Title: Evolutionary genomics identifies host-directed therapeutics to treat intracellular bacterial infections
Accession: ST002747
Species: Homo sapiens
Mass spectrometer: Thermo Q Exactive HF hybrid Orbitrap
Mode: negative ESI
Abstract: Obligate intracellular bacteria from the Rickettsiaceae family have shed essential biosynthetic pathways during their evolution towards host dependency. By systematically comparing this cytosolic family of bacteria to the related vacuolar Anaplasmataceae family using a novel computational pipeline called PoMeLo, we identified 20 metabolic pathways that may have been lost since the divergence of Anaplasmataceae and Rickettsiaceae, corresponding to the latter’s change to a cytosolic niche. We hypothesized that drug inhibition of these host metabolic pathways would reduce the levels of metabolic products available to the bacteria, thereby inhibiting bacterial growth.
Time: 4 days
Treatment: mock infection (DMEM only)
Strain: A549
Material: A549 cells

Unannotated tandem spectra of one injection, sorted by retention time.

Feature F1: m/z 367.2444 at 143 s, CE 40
54.9294 54
239.9024 60
265.8483 70
279.6889 76
301.7948 100

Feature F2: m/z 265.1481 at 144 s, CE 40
53.7218 5
56.2104 5
90.1564 5
96.4577 5
96.9590 100
115.5965 5
130.7307 6
193.7405 5
199.2650 5
265.1476 90

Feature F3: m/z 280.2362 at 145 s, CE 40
65.9051 5
76.0938 5
85.9261 5
177.0996 4
280.2363 100

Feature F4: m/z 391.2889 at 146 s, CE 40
59.0125 100
132.8224 1
262.0428 2
301.8012 2
309.0984 2

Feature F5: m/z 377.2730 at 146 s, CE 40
57.7164 49
83.1627 60
142.0321 50
144.6327 54
164.3140 55
301.8023 100

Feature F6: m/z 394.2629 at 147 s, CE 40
59.0124 26
61.9872 100
175.1007 29
266.8416 27
301.7848 80
301.8196 34

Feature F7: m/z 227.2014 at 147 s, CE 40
60.0462 5
90.0594 6
115.9217 5
121.9548 6
227.2013 100

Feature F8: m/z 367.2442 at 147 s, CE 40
89.0925 46
165.8381 50
298.0385 50
300.9870 49
301.7874 100

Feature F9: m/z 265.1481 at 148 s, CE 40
55.3862 6
66.5488 5
79.9683 5
86.2989 5
96.9589 88
105.2718 5
265.1479 100

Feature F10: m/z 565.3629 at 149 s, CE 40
55.6025 42
87.4689 51
107.4483 72
157.4154 51
283.2653 62
508.3418 100

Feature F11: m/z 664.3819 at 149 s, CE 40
59.0125 100
130.9062 14
141.0160 73
232.9089 12
301.7901 20
422.2633 14
531.0245 12

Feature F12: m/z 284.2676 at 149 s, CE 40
52.3172 8
64.7108 10
69.8993 10
71.3245 9
103.2474 10
111.9475 9
171.5852 9
284.2674 100

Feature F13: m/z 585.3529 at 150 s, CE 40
61.9871 100
68.9598 10
268.0439 11
268.1742 10
301.7882 14

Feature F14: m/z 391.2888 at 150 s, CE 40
59.0125 100
62.0927 1
68.9842 1
205.1350 1
301.8004 2
331.2691 2

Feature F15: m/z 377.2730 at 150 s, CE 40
230.1092 57
301.7758 100
301.8089 66
344.3372 60

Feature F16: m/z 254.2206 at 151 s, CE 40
160.0936 8
203.9690 10
219.9825 9
254.2203 100

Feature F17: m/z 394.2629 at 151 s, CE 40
59.0125 22
61.9870 100
76.9835 15
108.9043 18
114.1326 17
128.0155 19
282.0349 19
301.7952 45

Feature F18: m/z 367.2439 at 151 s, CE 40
217.0040 100
301.7741 89
301.8067 87

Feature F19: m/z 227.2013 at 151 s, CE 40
92.7796 6
107.4558 7
159.6811 5
179.5165 6
227.2014 100

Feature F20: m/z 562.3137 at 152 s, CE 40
67.9879 14
283.2639 100
301.7852 22
468.6944 14
480.3091 51

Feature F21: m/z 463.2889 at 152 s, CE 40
59.0126 19
72.9893 7
75.0495 7
96.9589 100
301.7760 11
301.8094 16
463.2892 81

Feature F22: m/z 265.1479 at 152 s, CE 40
78.3469 4
81.7099 5
96.9589 100
97.3508 5
108.5171 5
161.3627 5
169.6285 4
265.1483 93

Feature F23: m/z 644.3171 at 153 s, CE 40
65.9763 19
78.9578 32
283.2656 94
301.7867 61
477.3249 28
480.3110 100

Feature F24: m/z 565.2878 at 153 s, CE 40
55.9882 24
61.9874 79
283.2650 100
480.3101 65
565.2827 44

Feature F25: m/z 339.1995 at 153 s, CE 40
87.9183 10
141.8428 12
183.0112 43
255.7611 11
301.7885 24
339.2000 100

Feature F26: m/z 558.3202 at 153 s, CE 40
69.0176 10
301.7973 26
325.7486 13
333.2802 100
558.3240 17

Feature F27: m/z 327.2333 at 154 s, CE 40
56.0586 48
88.0873 50
261.8996 56
301.7771 100
301.8118 64

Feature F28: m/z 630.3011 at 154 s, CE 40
191.1981 28
215.7806 34
237.1548 25
283.2634 99
301.7759 41
301.8098 50
368.0977 29
449.1661 25
480.3083 100

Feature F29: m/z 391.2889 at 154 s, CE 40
59.0125 100
150.8078 1
293.7766 1
301.7935 2
331.2663 2

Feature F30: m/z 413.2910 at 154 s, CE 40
59.0127 100
93.0690 28
230.2220 32
301.8062 44
